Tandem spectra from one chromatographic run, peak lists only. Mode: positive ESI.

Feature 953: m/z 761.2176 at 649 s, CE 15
Product m/z  Rel. Int.
-------------------------
147.065      27
149.042      16
149.048      15
207.032      17
208.035      18
209.030      37
209.036      10
221.081      34
223.085      18
281.048      61
281.054      45
282.048      36
282.056      23
282.063      12
283.049      100
283.059      14
326.964      16
328.965      25
341.015      24
342.017      62
343.014      83
344.013      12
344.027      26
345.013      11
357.061      13
401.985      17
417.030      12
430.087      34
431.072      12
431.084      13
505.092      11
505.106      10
506.103      14
507.114      10
678.328      10
761.214      27

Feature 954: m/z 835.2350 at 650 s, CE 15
Product m/z  Rel. Int.
-------------------------
147.064      21
149.045      18
165.170      9
207.034      11
209.029      10
221.086      30
222.082      10
223.080      30
265.019      12
267.000      44
267.998      12
268.006      18
269.999      12
281.045      15
281.054      37
282.050      31
282.055      10
283.049      82
324.982      9
326.968      26
328.962      15
341.017      8
342.020      10
355.070      100
356.067      29
357.068      74
358.064      33
360.027      9
390.270      8
402.983      20
417.033      25
430.085      9
431.087      15
491.053      10
506.116      8
544.783      9

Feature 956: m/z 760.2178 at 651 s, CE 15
Product m/z  Rel. Int.
-------------------------
147.066      20
148.063      7
207.034      25
208.038      8
221.082      41
222.065      7
222.084      28
223.083      12
266.998      15
281.051      100
282.052      84
283.049      59
324.987      7
326.965      12
326.978      7
327.966      8
328.968      18
341.017      51
342.016      42
342.026      7
343.012      28
343.855      9
355.063      11
355.070      19
356.062      6
356.071      13
357.072      5
364.869      6
415.035      11
416.033      13
429.083      6
430.088      14
504.109      8
505.101      14
610.780      5
760.214      8

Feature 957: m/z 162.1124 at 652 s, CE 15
Product m/z  Rel. Int.
-------------------------
102.051      45
102.126      58
103.036      45
133.018      100
144.083      58
150.025      58
162.115      83

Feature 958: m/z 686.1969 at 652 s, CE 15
Product m/z  Rel. Int.
-------------------------
128.956      22
144.928      13
147.065      12
164.921      16
207.032      57
208.031      31
209.029      35
221.086      58
222.086      31
223.084      18
225.046      16
267.002      45
281.050      30
282.052      28
283.051      16
295.105      12
322.819      11
341.018      81
342.017      100
343.015      44
343.022      35
344.021      15
355.065      18
355.074      19
356.070      24
357.062      35
359.067      10
401.981      33
429.087      31
430.088      75
431.085      28
432.086      25
523.467      12
573.878      12
662.422      12
666.090      13

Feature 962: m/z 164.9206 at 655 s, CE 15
Product m/z  Rel. Int.
-------------------------
102.103      27
106.039      66
107.094      42
108.064      29
111.055      47
117.980      27
120.090      27
123.041      69
136.076      25
136.823      66
138.036      45
141.011      100
149.115      80
150.035      73
155.858      35
156.099      27
158.105      33
159.074      29
163.080      27

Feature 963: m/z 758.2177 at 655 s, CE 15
Product m/z  Rel. Int.
-------------------------
147.066      21
149.045      8
207.032      20
209.012      5
221.083      25
222.086      7
265.019      4
266.999      14
281.050      100
282.052      22
283.050      15
299.058      6
324.990      5
326.965      17
327.962      6
328.963      4
341.016      50
342.016      9
343.015      7
355.069      15
415.037      14
416.035      5
429.087      18
430.083      5
503.105      9
505.115      4
758.214      7

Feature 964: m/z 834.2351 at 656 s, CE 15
Product m/z  Rel. Int.
-------------------------
147.065      28
148.067      7
149.044      8
207.029      13
207.034      23
208.032      6
209.029      12
221.084      38
222.085      15
223.080      6
266.999      44
268.002      6
268.997      11
281.050      83
282.046      18
282.053      19
283.052      17
299.060      10
327.964      6
328.958      7
341.018      32
342.015      17
343.014      11
355.068      100
356.065      40
356.076      21
357.067      48
358.064      9
400.984      9
415.031      7
416.032      14
417.032      7
646.903      8
806.407      6
834.225      15
834.239      16

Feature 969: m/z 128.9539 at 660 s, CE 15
Product m/z  Rel. Int.
-------------------------
115.054      95
121.264      100

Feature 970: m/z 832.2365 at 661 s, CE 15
Product m/z  Rel. Int.
-------------------------
147.066      11
149.046      4
207.031      8
221.083      34
222.085      12
223.085      8
266.999      20
267.998      8
281.051      52
282.048      6
282.056      17
285.010      5
326.964      11
341.015      19
342.017      7
355.069      100
356.069      25
357.064      14
400.984      9
415.038      14
429.085      5
430.089      7
503.100      4
832.235      13

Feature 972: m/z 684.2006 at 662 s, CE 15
Product m/z  Rel. Int.
-------------------------
147.066      13
148.068      4
149.046      5
207.032      28
221.081      11
221.087      17
222.081      5
267.000      28
268.997      8
281.045      7
281.051      29
285.005      5
324.986      16
341.017      100
342.016      31
343.015      24
355.069      34
356.065      6
356.071      6
357.063      5
359.029      5
400.979      10
429.087      31
430.088      14
431.086      8
489.060      5
684.190      6
684.207      11

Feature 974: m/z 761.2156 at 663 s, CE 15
Product m/z  Rel. Int.
-------------------------
147.066      60
149.044      21
207.033      44
209.030      12
221.083      42
222.087      26
267.002      13
281.050      100
282.046      33
282.051      63
283.048      49
283.056      17
284.047      32
326.960      11
326.973      20
327.967      16
329.965      14
341.017      15
342.014      23
343.013      49
343.020      40
344.016      26
355.059      11
356.064      16
357.067      13
413.321      11
415.038      13
417.036      13
418.032      17
429.093      11
431.087      16
432.081      12
505.105      12
506.107      15
705.023      12
761.216      20

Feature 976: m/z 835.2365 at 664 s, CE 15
Product m/z  Rel. Int.
-------------------------
147.065      31
148.068      12
207.032      16
221.084      78
222.084      25
223.079      13
267.004      11
267.998      22
269.002      12
281.050      100
282.051      47
283.044      32
283.053      20
284.045      14
326.965      12
327.963      13
328.960      16
341.019      17
342.019      17
342.029      13
343.013      19
343.022      10
355.063      22
355.069      79
356.067      52
357.068      94
358.066      22
359.071      10
415.030      9
415.040      11
417.033      24
430.086      10
431.079      13
432.088      13
793.892      9
835.229      15

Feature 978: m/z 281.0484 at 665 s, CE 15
Product m/z  Rel. Int.
-------------------------
106.042      16
123.081      9
130.894      10
136.057      15
163.126      17
164.110      31
172.108      10
175.049      10
182.911      16
190.809      10
191.000      21
191.071      10
192.977      10
194.998      15
198.917      21
202.121      10
203.002      17
203.235      12
205.022      24
206.994      12
209.964      14
222.930      32
223.941      20
226.147      20
228.171      12
236.939      12
240.230      27
240.947      19
248.990      100
250.969      25
263.099      13
265.014      51
265.023      10
266.017      27
266.023      18
266.988      10

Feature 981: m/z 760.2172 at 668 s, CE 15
Product m/z  Rel. Int.
-------------------------
147.064      13
149.044      9
207.029      15
207.034      16
208.032      7
221.083      35
222.085      10
223.086      8
267.001      12
267.997      11
281.050      100
282.052      62
283.047      34
283.054      19
284.048      6
299.060      9
326.966      10
327.964      11
328.963      20
341.016      44
341.024      14
342.017      38
343.014      21
344.012      7
355.069      19
356.069      12
357.061      11
357.071      7
415.036      20
416.035      26
417.032      15
429.087      12
431.082      11
431.090      6
504.109      8
505.100      8

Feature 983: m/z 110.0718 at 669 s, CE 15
Product m/z  Rel. Int.
-------------------------
110.070      100

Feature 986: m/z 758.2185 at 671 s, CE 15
Product m/z  Rel. Int.
-------------------------
147.067      17
149.046      6
207.032      25
221.084      23
266.999      15
281.051      100
282.051      29
283.041      4
283.047      8
326.965      13
341.016      47
342.015      7
342.022      7
343.011      4
343.018      8
355.067      12
415.034      12
429.088      16
503.108      11
504.108      6
505.107      4
758.209      6

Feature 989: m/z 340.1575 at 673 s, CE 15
Product m/z  Rel. Int.
-------------------------
105.069      7
124.042      13
144.077      9
154.086      18
160.902      10
161.109      13
161.132      8
174.090      8
176.939      11
185.081      7
194.092      9
195.114      12
225.101      14
226.129      14
240.068      8
240.232      100
244.197      8
245.086      8
246.089      11
248.990      23
250.909      11
251.145      8
259.103      9
266.910      10
266.990      9
280.128      11
281.055      24
284.104      7
296.300      9
313.103      8
322.349      9
323.154      11
324.987      19
326.963      42
326.973      15
327.069      7

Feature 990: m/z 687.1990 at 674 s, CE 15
Product m/z  Rel. Int.
-------------------------
147.065      42
148.068      30
207.031      75
221.083      49
222.088      25
223.086      28
225.040      19
225.045      22
264.234      29
268.005      39
268.996      56
282.056      28
283.048      41
325.986      23
326.983      29
327.978      19
341.017      90
342.015      75
343.012      81
343.021      68
344.006      22
344.021      52
355.068      50
356.066      66
357.068      100
359.021      25
402.974      31
403.981      25
429.087      21
429.131      28
430.089      44
431.081      73
432.090      54
433.086      21
628.233      29
657.335      19

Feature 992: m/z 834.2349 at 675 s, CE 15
Product m/z  Rel. Int.
-------------------------
147.066      17
147.069      20
148.065      14
149.045      6
207.031      18
221.084      58
222.083      12
222.088      11
223.082      8
266.999      29
268.001      12
268.994      8
281.051      73
282.050      25
283.045      15
300.065      11
324.987      9
328.960      8
328.970      6
341.017      27
342.017      11
343.013      6
355.068      100
356.068      71
357.064      37
357.075      8
358.065      6
400.982      10
415.034      10
416.033      10
429.093      7
490.050      6
503.113      6
504.112      6
637.049      6
834.236      20

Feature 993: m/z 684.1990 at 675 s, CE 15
Product m/z  Rel. Int.
-------------------------
147.065      22
149.043      10
207.033      47
208.031      8
221.084      36
258.918      4
266.997      27
268.998      5
281.049      30
282.052      5
283.047      8
324.985      19
341.017      100
342.018      32
343.012      21
355.069      41
356.069      13
357.066      6
400.980      11
429.076      6
429.087      37
430.089      9
431.086      13
684.203      6

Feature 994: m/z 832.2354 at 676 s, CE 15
Product m/z  Rel. Int.
-------------------------
147.066      23
149.044      5
207.032      16
221.084      60
222.084      12
223.080      6
266.997      27
267.007      4
268.001      4
268.999      5
281.050      83
282.051      18
283.048      10
326.964      15
341.017      24
342.017      6
343.015      6
355.069      100
356.070      30
357.065      13
357.074      6
400.978      5
400.987      8
402.981      5
415.036      7
416.036      8
429.092      7
504.110      4
832.234      17

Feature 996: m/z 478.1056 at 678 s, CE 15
Product m/z  Rel. Int.
-------------------------
142.085      9
147.022      12
151.982      4
159.055      7
184.098      8
206.138      6
210.134      4
210.153      5
293.095      5
293.102      5
373.210      4
380.130      100
381.127      11
381.139      6
382.126      13
421.194      5

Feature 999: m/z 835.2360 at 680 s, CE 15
Product m/z  Rel. Int.
-------------------------
147.066      42
148.061      10
207.031      16
209.030      10
221.083      72
222.091      19
223.079      12
225.042      11
266.996      27
268.000      14
268.993      13
269.002      13
281.050      91
282.052      53
283.044      29
283.052      33
284.047      20
314.370      14
326.966      9
341.017      24
342.023      18
343.012      18
344.014      12
355.069      100
356.071      52
357.066      71
358.063      30
359.075      10
360.019      9
415.034      21
417.034      14
431.093      11
432.084      9
445.130      16
763.406      9
835.243      19

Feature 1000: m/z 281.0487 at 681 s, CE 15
Product m/z  Rel. Int.
-------------------------
126.127      11
134.084      13
135.057      14
152.060      17
152.106      12
164.917      29
176.982      15
179.154      22
180.065      16
181.076      15
182.106      19
185.093      23
197.100      21
198.123      11
198.918      100
198.924      28
199.922      45
200.175      26
200.916      17
205.016      19
216.925      18
222.936      14
223.028      20
223.122      11
228.874      16
234.942      14
248.990      61
249.987      24
249.996      18
250.967      68
250.989      18
252.964      11
252.973      12
256.941      15
265.021      37
266.999      23

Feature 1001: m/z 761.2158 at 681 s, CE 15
Product m/z  Rel. Int.
-------------------------
147.067      46
149.046      13
149.061      21
207.033      32
209.025      12
221.084      31
222.087      13
267.002      23
268.005      25
268.993      19
269.001      17
281.050      100
282.048      43
282.055      25
283.043      42
283.052      52
284.051      56
326.965      11
328.962      43
332.870      11
341.016      16
342.016      29
343.015      37
344.021      17
347.234      13
357.067      19
415.038      27
417.033      22
418.030      12
430.089      11
436.971      11
454.180      12
507.102      14
626.230      12
761.206      20
761.226      17

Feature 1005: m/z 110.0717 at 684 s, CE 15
Product m/z  Rel. Int.
-------------------------
104.646      76
110.070      100

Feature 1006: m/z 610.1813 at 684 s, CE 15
Product m/z  Rel. Int.
-------------------------
147.062      8
147.068      14
197.064      8
208.076      17
221.077      10
221.083      47
222.084      11
224.169      9
240.096      8
265.020      21
266.999      98
268.001      11
268.008      8
269.000      8
281.052      63
282.055      17
283.053      11
292.983      8
323.899      15
326.966      32
343.337      17
355.067      100
356.060      9
356.070      27
357.066      20
357.075      12
400.976      21
400.985      23
401.982      12
402.962      8
402.978      25
407.164      8
415.034      18
416.043      11
484.214      11
610.187      9

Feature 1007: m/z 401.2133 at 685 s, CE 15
Product m/z  Rel. Int.
-------------------------
112.087      48
116.069      37
128.952      54
137.069      46
155.082      41
156.113      55
165.117      35
172.092      46
185.099      39
186.120      37
200.039      37
204.915      50
211.143      48
213.082      37
214.124      55
220.157      37
264.044      61
278.889      57
289.069      37
297.298      79
304.158      83
304.165      65
311.084      78
316.916      39
323.172      41
325.955      31
341.017      48
348.259      44
352.165      57
352.404      87
365.044      39
377.789      78
382.314      57
384.807      63
386.129      31
401.215      100

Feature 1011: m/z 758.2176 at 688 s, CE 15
Product m/z  Rel. Int.
-------------------------
147.066      18
149.043      6
207.032      19
221.083      29
266.999      14
281.051      100
282.050      20
283.049      16
324.988      5
326.965      18
341.017      43
342.019      14
343.016      10
355.068      15
356.072      8
415.027      4
415.034      13
416.032      8
429.085      16
430.087      6
431.082      4
503.106      12
504.108      5
505.101      5
758.207      5
758.221      6

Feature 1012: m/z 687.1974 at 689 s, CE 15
Product m/z  Rel. Int.
-------------------------
147.066      25
149.065      13
207.032      17
208.031      12
209.035      27
221.085      29
223.081      15
244.054      12
259.108      14
265.183      11
273.117      11
281.046      17
282.052      30
283.042      17
288.152      13
337.896      11
341.019      47
342.016      46
343.014      100
344.021      14
356.068      16
357.070      70
358.062      20
371.424      22
389.307      13
401.985      22
402.976      16
415.916      13
429.090      38
431.086      54
433.083      21
462.217      17
491.041      15
546.788      11
626.177      11
670.175      11

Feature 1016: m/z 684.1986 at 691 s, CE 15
Product m/z  Rel. Int.
-------------------------
147.066      24
149.046      8
207.032      25
208.034      10
221.084      25
225.042      6
266.998      28
268.001      13
281.044      7
281.052      22
282.054      4
324.986      20
326.965      4
341.016      100
342.016      28
342.027      9
343.014      18
344.015      4
355.068      25
356.068      12
356.078      5
357.067      10
400.988      6
401.983      7
402.990      5
429.088      40
430.087      17
431.084      12
684.200      14

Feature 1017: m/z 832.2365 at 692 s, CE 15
Product m/z  Rel. Int.
-------------------------
147.063      6
147.067      19
149.044      9
207.029      12
207.035      10
209.035      5
221.084      42
221.089      15
222.084      9
223.082      7
266.994      15
267.000      16
267.998      6
281.051      86
282.045      6
282.052      12
283.048      17
326.964      9
328.964      4
341.014      16
341.020      10
342.019      5
343.013      5
355.069      100
356.069      39
356.082      5
357.068      16
400.982      9
415.033      9
416.027      5
429.084      13
503.101      6
832.231      20

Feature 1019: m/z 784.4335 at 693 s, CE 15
Product m/z  Rel. Int.
-------------------------
129.102      15
145.101      16
147.115      13
153.070      16
169.134      16
184.074      30
213.086      18
238.119      69
239.124      30
255.226      16
299.170      17
323.133      17
324.136      18
340.198      14
359.154      29
431.684      14
484.328      14
495.385      14
519.384      16
521.688      17
536.100      16
573.334      16
591.254      14
593.956      14
597.407      14
606.814      16
632.254      15
655.848      14
681.893      20
709.154      14
725.492      24
725.510      22
726.503      14
732.508      19
757.783      21
784.431      100

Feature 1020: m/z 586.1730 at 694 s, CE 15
Product m/z  Rel. Int.
-------------------------
125.015      12
127.033      14
130.033      19
140.027      14
151.019      10
153.073      10
185.099      15
186.108      15
197.122      12
213.125      25
218.078      11
239.081      10
241.112      16
259.111      86
285.242      10
332.153      11
342.142      21
362.879      10
382.160      10
398.222      18
439.744      11
444.208      82
445.121      13
446.210      15
462.213      46
462.223      100
507.115      14
525.198      14
525.778      11
528.100      12
542.184      30
543.181      25
543.204      12
545.186      16
556.829      18
586.178      73

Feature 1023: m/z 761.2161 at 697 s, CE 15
Product m/z  Rel. Int.
-------------------------
147.066      37
149.044      25
149.063      11
207.032      39
221.085      47
222.086      14
222.091      15
223.080      15
266.998      29
281.051      91
282.052      100
283.047      48
284.045      20
284.054      11
313.842      18
326.959      25
326.980      19
328.962      23
329.968      21
341.013      10
341.019      21
342.019      30
343.014      56
344.011      14
355.071      21
356.071      13
357.069      16
360.023      15
416.041      20
417.028      17
429.088      11
430.087      18
431.082      26
471.753      12
505.096      20
505.106      17

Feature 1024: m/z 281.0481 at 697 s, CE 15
Product m/z  Rel. Int.
-------------------------
106.064      14
107.053      21
107.073      21
109.067      19
114.035      13
134.064      17
143.085      18
147.114      22
151.996      17
152.074      28
163.101      18
167.089      20
173.051      21
179.004      24
182.902      16
182.958      29
197.935      16
198.917      52
199.917      43
204.136      24
205.021      24
206.250      18
216.924      16
216.930      15
222.939      15
222.956      26
223.937      23
224.023      25
235.192      24
248.990      100
253.945      24
265.018      48
265.024      15
267.002      29
268.976      20
281.051      26

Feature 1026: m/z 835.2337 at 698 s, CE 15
Product m/z  Rel. Int.
-------------------------
147.068      22
148.070      8
207.031      18
221.083      26
221.089      11
222.085      30
223.085      15
266.999      14
267.999      14
268.993      18
269.000      11
270.001      11
281.051      100
282.049      31
282.055      12
283.047      63
284.057      8
324.990      8
326.963      13
342.018      25
343.014      13
355.069      86
356.070      63
357.062      36
357.073      35
358.070      33
368.237      9
401.982      11
402.982      11
415.035      11
416.036      14
417.034      20
431.085      9
751.312      9
757.002      10
835.238      21

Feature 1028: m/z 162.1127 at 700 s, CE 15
Product m/z  Rel. Int.
-------------------------
102.041      34
103.953      23
107.001      19
111.953      38
113.843      30
118.089      28
119.068      58
120.838      26
120.976      22
123.042      35
124.950      20
126.137      28
126.854      23
134.871      24
142.022      31
142.105      27
146.070      47
148.074      31
149.888      28
151.826      42
152.827      61
152.887      19
154.123      32
162.114      100

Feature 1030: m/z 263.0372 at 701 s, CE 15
Product m/z  Rel. Int.
-------------------------
107.085      47
143.082      58
147.085      44
151.063      64
151.083      82
153.078      78
161.114      42
164.988      67
172.142      62
175.113      100
176.983      80
177.001      87
178.157      44
180.159      40
180.930      33
190.064      40
192.120      31
201.057      38
206.117      38
207.061      40
214.175      44
218.989      53
225.189      33
229.058      33
230.085      80
236.133      60
244.919      42
248.130      64
248.164      53
248.984      69
251.007      36

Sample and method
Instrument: Waters SYNAPT G2-S
